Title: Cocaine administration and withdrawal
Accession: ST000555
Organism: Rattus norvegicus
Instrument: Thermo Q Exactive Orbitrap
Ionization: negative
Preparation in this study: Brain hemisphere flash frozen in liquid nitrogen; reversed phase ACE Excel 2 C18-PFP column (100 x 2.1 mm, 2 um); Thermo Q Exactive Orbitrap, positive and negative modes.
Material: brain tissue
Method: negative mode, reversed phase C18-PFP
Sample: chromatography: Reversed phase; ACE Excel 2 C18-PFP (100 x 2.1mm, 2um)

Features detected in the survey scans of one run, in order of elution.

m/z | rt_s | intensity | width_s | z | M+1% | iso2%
589.4 | 251 | 1.3e4 | 2 | 1 | 37 | 17
250.7 | 251 | 1.3e4 | 4 | - | - | -
528.4 | 251 | 9.1e3 | 3 | 1 | 56 | -
314.2 | 251 | 8.7e3 | 2 | 1 | 32 | -
484.3 | 251 | 6.7e3 | 3 | - | - | -
791.3 | 252 | 1.9e4 | 2 | - | - | -
257.2 | 252 | 1.5e4 | 2 | 1 | 17 | -
493.4 | 252 | 1.2e4 | 3 | 1 | 33 | -
235.3 | 252 | 9.9e3 | 2 | - | - | -
437.2 | 252 | 9.0e3 | 2 | - | - | -
471.4 | 253 | 4.5e4 | 3 | 1 | 32 | 10
385.1 | 253 | 2.1e4 | 1 | 1 | 33 | 21
446.2 | 253 | 4.6e4 | 2 | 1 | 35 | 7
871.8 | 254 | 1.5e4 | 2 | 1 | 25 | -
307.2 | 254 | 9.4e3 | 2 | 1 | 29 | -
905.4 | 254 | 7.5e3 | 4 | - | - | -
297.2 | 254 | 7.0e3 | 3 | - | - | -
206.8 | 254 | 9.0e3 | 3 | - | - | -
414.3 | 255 | 4.9e4 | 3 | 1 | 33 | 8
436.4 | 255 | 1.1e4 | 3 | - | - | -
417.1 | 255 | 8.3e3 | 2 | - | - | -
224.1 | 255 | 7.5e3 | 2 | - | - | -
310.2 | 255 | 6.5e3 | 4 | - | - | -
804.1 | 256 | 5.7e4 | 2 | 1 | 16 | -
603.4 | 256 | 7.4e3 | 3 | - | - | -
602.7 | 256 | 2.1e4 | 2 | - | - | -
413.3 | 256 | 1.1e4 | 3 | - | - | -
357.3 | 257 | 3.5e4 | 2 | 1 | 19 | 10
281.1 | 257 | 3.4e4 | 2 | 1 | 19 | -
431.2 | 257 | 1.5e4 | 3 | 1 | 46 | -
987.2 | 257 | 6.8e3 | 3 | 1 | 71 | -
549.4 | 259 | 3.8e4 | 2 | 1 | 41 | 11
274.2 | 259 | 6.4e3 | 2 | - | - | -
471.4 | 259 | 1.7e4 | 2 | - | - | -
347.3 | 259 | 1.0e4 | 2 | - | - | -
484.3 | 259 | 6.8e3 | 2 | - | - | -
485.3 | 259 | 6.4e3 | 4 | - | - | -
299.0 | 260 | 8.0e3 | 3 | 1 | 28 | -
487.4 | 260 | 2.1e4 | 2 | 1 | 36 | -
963.6 | 260 | 9.1e3 | 1 | - | - | -
509.3 | 260 | 8.3e3 | 2 | 1 | 30 | -
404.3 | 260 | 8.1e3 | 2 | - | - | -
111.0 | 260 | 6.4e3 | 3 | - | - | -
414.3 | 260 | 1.8e4 | 3 | - | - | -
314.1 | 260 | 1.0e4 | 3 | - | - | -
336.2 | 260 | 7.0e3 | 2 | - | - | -
423.3 | 261 | 2.1e4 | 3 | 1 | 28 | -
410.3 | 261 | 1.8e4 | 3 | 1 | 31 | -
445.3 | 261 | 9.0e3 | 3 | - | - | -
745.0 | 262 | 1.4e4 | 1 | - | - | -
227.2 | 262 | 1.0e4 | 6 | - | - | -
329.3 | 262 | 8.3e3 | 3 | - | - | -
345.1 | 262 | 7.0e3 | 2 | - | - | -
252.1 | 262 | 1.5e4 | 3 | - | - | -
226.2 | 262 | 1.4e4 | 2 | - | - | -
618.9 | 262 | 7.2e3 | 3 | - | - | -
250.5 | 262 | 6.6e3 | 6 | - | - | -
242.2 | 263 | 1.4e4 | 2 | - | - | -
351.3 | 263 | 1.0e4 | 2 | 1 | 30 | -
846.8 | 263 | 7.0e3 | 2 | 1 | 31 | -
229.0 | 263 | 1.4e4 | 3 | 1 | 11 | -
342.0 | 263 | 6.9e3 | 3 | - | - | -
496.6 | 264 | 1.2e4 | 4 | - | - | -
895.4 | 264 | 8.1e3 | 3 | - | - | -
142.2 | 264 | 5.0e4 | 2 | - | - | -
307.2 | 264 | 3.6e4 | 2 | 1 | 20 | -
391.0 | 264 | 1.5e4 | 2 | 1 | 32 | -
413.2 | 264 | 1.2e4 | 2 | - | - | -
206.1 | 264 | 8.9e3 | 2 | - | - | -
347.2 | 264 | 6.7e3 | 2 | - | - | -
331.2 | 265 | 2.7e4 | 2 | 1 | 29 | -
313.1 | 265 | 6.3e3 | 3 | - | - | -
346.1 | 265 | 9.0e3 | 3 | - | - | -
330.2 | 265 | 6.6e3 | 2 | - | - | -
297.3 | 266 | 1.6e4 | 2 | 1 | 26 | -
875.5 | 266 | 8.1e3 | 2 | - | - | -
971.0 | 267 | 9.1e3 | 3 | - | - | -
808.8 | 267 | 9.1e3 | 3 | - | - | -
444.2 | 267 | 6.1e4 | 2 | 1 | 23 | -
235.2 | 267 | 2.7e4 | 2 | - | - | -
493.3 | 267 | 2.2e4 | 2 | 1 | 27 | -
304.2 | 267 | 1.4e4 | 2 | 1 | 22 | -
466.2 | 267 | 9.1e3 | 2 | - | - | -
154.2 | 267 | 7.6e3 | 2 | - | - | -
239.1 | 268 | 7.7e3 | 3 | 1 | 26 | -
793.5 | 269 | 1.3e4 | 2 | - | - | -
943.8 | 269 | 5.6e4 | 2 | 1 | 47 | 7
354.2 | 269 | 6.9e3 | 2 | - | - | -
954.7 | 270 | 2.3e4 | 3 | 1 | 49 | 13
965.8 | 270 | 1.2e4 | 3 | 1 | 39 | -
945.5 | 270 | 6.1e3 | 3 | - | - | -
795.5 | 270 | 1.1e4 | 2 | - | - | -
493.3 | 271 | 5.0e4 | 2 | 1 | 27 | 8
515.2 | 271 | 2.9e4 | 2 | 1 | 28 | 9
235.2 | 271 | 2.9e4 | 2 | - | - | -
528.3 | 271 | 2.2e4 | 2 | 1 | 37 | -
598.9 | 271 | 1.1e4 | 3 | 1 | 25 | -
980.4 | 271 | 9.5e3 | 3 | - | - | -
621.1 | 271 | 9.0e3 | 3 | - | - | -
965.4 | 271 | 8.8e3 | 5 | 1 | 55 | -
550.3 | 271 | 7.4e3 | 3 | 1 | 47 | -
449.3 | 271 | 6.6e3 | 4 | 1 | 48 | -
996.2 | 271 | 1.2e4 | 3 | - | - | -
446.3 | 271 | 9.7e3 | 3 | - | - | -
263.9 | 271 | 7.1e3 | 3 | - | - | -
424.2 | 272 | 4.4e4 | 2 | 1 | 26 | 7
166.2 | 272 | 2.1e4 | 2 | - | - | -
392.3 | 272 | 1.5e4 | 2 | 1 | 29 | -
356.4 | 272 | 9.6e3 | 4 | - | - | -
355.3 | 272 | 1.9e4 | 2 | - | - | -
439.2 | 272 | 1.1e4 | 2 | - | - | -
444.2 | 273 | 2.4e4 | 2 | 1 | 29 | -
899.5 | 273 | 1.9e4 | 2 | 1 | 40 | -
367.3 | 273 | 1.1e4 | 2 | - | - | -
341.2 | 273 | 1.1e4 | 2 | - | - | -
281.2 | 273 | 8.2e3 | 7 | - | - | -
250.4 | 273 | 6.4e3 | 3 | - | - | -
952.0 | 274 | 2.1e4 | 2 | - | - | -
736.5 | 274 | 1.3e4 | 2 | 1 | 52 | -
436.3 | 274 | 1.0e4 | 2 | - | - | -
761.3 | 274 | 9.7e3 | 3 | 1 | 54 | -
211.1 | 275 | 1.8e4 | 2 | - | - | -
246.1 | 275 | 1.7e4 | 3 | - | - | -
283.2 | 275 | 1.3e4 | 2 | 1 | 25 | -
505.3 | 275 | 9.8e3 | 3 | 1 | 41 | -
215.2 | 275 | 1.8e4 | 2 | - | - | -
212.1 | 275 | 6.5e3 | 2 | - | - | -
403.2 | 276 | 1.6e4 | 2 | 1 | 36 | -
307.3 | 276 | 8.8e3 | 2 | 1 | 32 | -
476.3 | 276 | 7.9e3 | 2 | - | - | -
157.1 | 277 | 5.3e4 | 2 | 1 | 12 | -
401.0 | 277 | 6.1e3 | 7 | - | - | -
262.2 | 277 | 9.2e3 | 2 | - | - | -
278.1 | 278 | 1.9e4 | 2 | 1 | 25 | -
452.2 | 278 | 8.6e3 | 5 | - | - | -
474.3 | 278 | 7.7e3 | 6 | - | - | -
291.2 | 278 | 1.1e4 | 2 | - | - | -
187.1 | 278 | 8.9e3 | 2 | - | - | -
310.3 | 278 | 6.9e3 | 3 | - | - | -
621.5 | 279 | 2.7e4 | 2 | 1 | 40 | 19
398.8 | 279 | 1.4e4 | 2 | - | - | -
505.0 | 279 | 1.1e4 | 2 | - | - | -
421.1 | 279 | 8.6e3 | 3 | 1 | 28 | -
463.4 | 279 | 7.2e3 | 2 | 1 | 48 | -
780.6 | 279 | 6.5e3 | 5 | 1 | 56 | -
377.0 | 279 | 3.8e4 | 2 | 1 | 36 | -
588.0 | 279 | 1.7e4 | 1 | 1 | 36 | -
609.3 | 279 | 1.6e4 | 2 | 1 | 58 | -
236.2 | 279 | 8.6e3 | 2 | 1 | 25 | -
631.2 | 279 | 7.8e3 | 2 | 1 | 65 | -
671.1 | 279 | 7.5e3 | 3 | - | - | -
653.2 | 279 | 7.5e3 | 3 | 1 | 36 | -
759.0 | 279 | 6.5e3 | 3 | 1 | 58 | -
299.2 | 280 | 3.8e4 | 2 | 1 | 20 | -
416.9 | 280 | 2.7e4 | 2 | 1 | 28 | -
587.2 | 280 | 1.8e4 | 4 | - | - | -
649.3 | 280 | 1.2e4 | 2 | - | - | -
605.1 | 280 | 1.1e4 | 2 | 1 | 31 | -
586.5 | 280 | 1.1e4 | 4 | - | - | -
627.2 | 280 | 1.0e4 | 4 | - | - | -
522.8 | 280 | 9.2e3 | 4 | - | - | -
227.2 | 280 | 8.6e3 | 5 | - | - | -
604.3 | 280 | 8.6e3 | 2 | - | - | -
338.2 | 280 | 8.2e3 | 3 | - | - | -
628.8 | 280 | 7.4e3 | 3 | - | - | -
351.2 | 280 | 6.7e3 | 5 | - | - | -
373.1 | 280 | 6.5e3 | 4 | - | - | -
773.0 | 280 | 6.1e3 | 3 | - | - | -
439.3 | 280 | 1.7e4 | 3 | - | - | -
667.3 | 280 | 1.3e4 | 3 | - | - | -
689.4 | 280 | 1.2e4 | 2 | 1 | 40 | 26
431.1 | 280 | 6.2e3 | 3 | - | - | -
375.2 | 281 | 7.1e3 | 3 | - | - | -
651.1 | 281 | 6.2e3 | 2 | - | - | -
424.4 | 282 | 1.2e4 | 2 | - | - | -
278.3 | 282 | 7.0e3 | 2 | - | - | -
305.1 | 282 | 5.5e4 | 2 | 1 | 22 | -
364.2 | 283 | 4.9e4 | 2 | 1 | 21 | -
357.2 | 283 | 2.2e4 | 3 | 1 | 21 | -
448.1 | 283 | 1.3e4 | 2 | - | - | -
382.3 | 283 | 6.4e3 | 2 | - | - | -
441.1 | 283 | 1.1e4 | 5 | - | - | -
998.6 | 283 | 7.6e3 | 4 | - | - | -
422.3 | 284 | 5.4e4 | 2 | 1 | 22 | -
315.3 | 284 | 1.9e4 | 2 | 1 | 28 | -
271.2 | 284 | 7.8e3 | 2 | - | - | -
339.3 | 284 | 7.1e3 | 2 | - | - | -
401.0 | 284 | 8.4e3 | 8 | - | - | -
206.8 | 285 | 6.1e3 | 3 | - | - | -
250.8 | 285 | 1.1e4 | 15 | - | - | -
301.2 | 285 | 1.0e4 | 4 | - | - | -
440.4 | 285 | 9.0e3 | 12 | - | - | -
928.3 | 285 | 7.8e3 | 3 | 1 | 44 | -
370.5 | 286 | 7.2e3 | 5 | - | - | -
400.8 | 286 | 8.2e3 | 5 | - | - | -
340.3 | 287 | 7.6e3 | 6 | - | - | -
356.3 | 287 | 2.1e4 | 3 | - | - | -
213.1 | 287 | 1.8e4 | 2 | - | - | -
425.2 | 287 | 1.4e4 | 2 | 1 | 40 | -
303.2 | 287 | 1.0e4 | 2 | - | - | -
